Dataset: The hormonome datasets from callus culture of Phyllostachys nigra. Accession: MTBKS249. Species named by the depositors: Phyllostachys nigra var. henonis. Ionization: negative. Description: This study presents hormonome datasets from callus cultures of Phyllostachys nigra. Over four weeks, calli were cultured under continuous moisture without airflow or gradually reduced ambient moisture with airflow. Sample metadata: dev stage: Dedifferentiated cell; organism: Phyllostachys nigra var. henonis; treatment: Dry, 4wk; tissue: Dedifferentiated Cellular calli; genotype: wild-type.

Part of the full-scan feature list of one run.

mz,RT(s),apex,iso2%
263.056,860,2.5e3,-
262.934,862,1.4e3,-
263.006,865,2.2e4,-
269.123,865,1.6e3,-
269.129,866,1.4e3,-
269.151,866,1.3e3,-
263.041,866,1.4e3,-
268.999,867,2.5e3,-
263.140,867,4.4e3,-
263.068,869,1.3e3,-
269.088,870,1.0e4,-
269.082,870,2.2e3,-
209.155,872,9.0e2,-
214.117,876,1.0e5,-
209.057,877,1.6e3,-
209.005,879,6.0e3,-
214.134,879,7.6e3,-
214.154,880,4.8e3,-
214.145,881,1.3e6,-
209.014,882,1.1e3,-
209.067,886,1.1e4,-
214.088,887,8.6e2,-
209.077,888,9.2e2,-
209.021,889,9.9e2,-
214.063,889,1.4e3,-
208.940,890,1.7e3,-
209.014,891,1.2e3,-
214.036,892,1.1e3,-
209.102,893,3.8e4,-
214.072,894,1.8e3,-
209.021,895,1.2e3,-
214.109,896,1.5e5,-
209.155,897,1.4e3,-
214.063,900,2.2e3,-
209.082,905,2.3e4,-
214.003,905,1.6e3,-
214.081,906,1.1e3,-
209.021,907,1.0e3,-
214.117,909,3.3e4,-
214.149,911,8.9e5,-
214.072,912,1.2e3,-
208.985,921,1.7e3,-
214.003,923,1.9e3,-
209.014,925,1.8e3,-
214.091,925,3.8e3,-
209.021,927,8.8e2,-
208.985,928,1.4e3,-
214.081,928,9.9e2,-
209.155,930,1.6e3,-
214.003,931,1.5e3,-
214.072,935,2.0e3,-
209.059,936,2.3e3,-
214.003,936,1.4e3,-
214.063,939,2.1e3,-
209.014,941,1.1e3,-
214.003,942,1.7e3,-
208.985,943,1.6e3,-
214.003,944,1.7e3,-
209.057,948,1.6e3,-
209.155,949,1.1e3,-
214.036,952,1.4e3,-
214.080,953,1.3e3,-
209.095,953,5.7e3,-
208.985,953,1.4e3,-
209.119,958,2.1e4,-
209.009,962,4.4e3,-
214.080,962,1.1e3,-
214.150,964,1.4e3,-
209.072,965,8.5e3,-
209.094,965,4.7e3,-
209.101,967,4.3e5,-
209.082,967,3.7e5,-
214.081,967,1.2e3,-
214.036,968,1.1e3,-
209.137,969,7.4e2,-
209.155,971,1.3e3,-
214.003,972,1.6e3,-
208.985,972,1.3e3,-
209.021,972,1.2e3,-
214.150,973,1.1e3,-
214.063,973,1.6e3,-
214.080,973,9.8e2,-
214.036,974,1.5e3,-
209.013,976,1.2e3,-
214.063,979,1.6e3,-
214.081,981,1.2e3,-
214.003,982,1.8e3,-
208.985,983,1.7e3,-
214.072,985,1.6e3,-
214.145,987,1.0e5,-
214.088,989,9.8e2,-
214.036,994,1.1e3,-
214.153,996,2.4e3,-
214.072,998,1.6e3,-
209.014,999,1.5e3,-
214.036,999,9.7e2,-
209.046,1001,6.8e3,-
209.057,1001,2.0e3,-
214.081,1004,1.3e3,-
214.154,1005,2.2e3,-
214.036,1005,9.0e2,-
209.021,1005,1.2e3,-
214.063,1006,1.3e3,-
214.072,1006,1.8e3,-
208.940,1007,3.0e3,-
209.021,1009,8.5e2,-
209.155,1009,1.8e3,-
208.985,1011,1.8e3,-
214.081,1012,9.7e2,-
214.036,1012,1.1e3,-
209.014,1016,1.1e3,-
214.036,1016,1.1e3,-
331.104,1021,6.0e3,-
331.156,1022,4.2e3,-
333.183,1022,1.1e4,-
331.082,1022,1.3e3,-
331.131,1023,2.8e3,-
333.156,1024,6.4e3,-
333.100,1024,1.5e3,-
333.111,1026,2.4e3,-
333.219,1027,1.5e3,-
331.167,1031,3.7e3,-
333.208,1031,2.4e3,-
333.219,1032,1.7e3,-
331.119,1035,9.6e3,-
331.249,1036,5.3e4,-
333.111,1037,2.0e3,-
331.131,1037,2.6e3,-
333.219,1040,1.8e3,-
333.208,1040,1.3e3,-
333.229,1041,3.3e3,-
331.156,1042,5.5e3,-
331.132,1045,4.0e3,-
331.214,1048,7.6e4,-
333.031,1048,6.0e3,-
333.245,1049,3.2e4,-
331.240,1050,4.0e6,-
333.099,1051,2.0e3,-
331.193,1056,4.4e3,-
333.192,1056,1.2e4,-
331.167,1059,5.4e3,-
333.111,1059,1.6e3,-
331.260,1059,1.6e4,-
331.223,1059,9.2e3,-
331.219,1060,1.5e4,-
331.256,1060,1.3e4,-
331.223,1062,1.0e4,-
331.121,1062,5.4e3,-
331.193,1064,1.3e3,-
333.182,1064,3.2e3,-
331.104,1065,6.2e3,-
333.229,1066,2.0e3,-
331.132,1068,2.3e3,-
331.177,1073,7.3e4,-
331.167,1075,9.7e3,-
331.070,1079,2.7e3,-
333.168,1079,1.8e6,-
331.192,1080,2.2e3,-
333.185,1081,8.7e3,-
333.207,1083,2.8e3,-
333.219,1084,2.1e3,-
330.983,1085,1.4e3,-
333.284,1086,2.5e3,-
331.131,1087,1.9e3,-
331.205,1087,1.8e3,-
333.075,1088,1.3e3,-
333.219,1089,1.4e3,-
331.250,1091,4.9e4,-
333.183,1093,1.6e3,-
333.219,1094,1.5e3,-
333.075,1094,3.4e3,-
331.117,1095,5.4e3,-
333.135,1097,8.6e3,-
333.208,1098,2.1e3,-
333.111,1099,2.0e3,-
333.182,1100,2.0e3,-
331.156,1101,1.3e4,-
333.229,1105,4.9e3,-
333.083,1105,1.8e3,-
333.208,1105,1.8e3,-
331.192,1108,2.2e3,-
331.204,1108,2.6e3,-
331.000,1109,1.2e4,-
333.183,1109,1.7e3,-
331.131,1110,1.8e3,-
322.115,1111,1.6e3,-
328.248,1113,1.3e3,-
322.070,1113,1.6e3,-
328.120,1113,1.8e3,-
322.094,1113,1.6e3,-
328.104,1114,1.4e3,-
328.177,1120,6.0e3,-
328.149,1122,1.8e3,-
328.202,1123,2.3e3,-
328.119,1123,2.7e3,-
328.248,1123,1.4e3,-
322.115,1125,1.4e3,-
328.139,1128,5.6e3,-
328.241,1128,2.6e3,-
322.094,1129,1.5e3,-
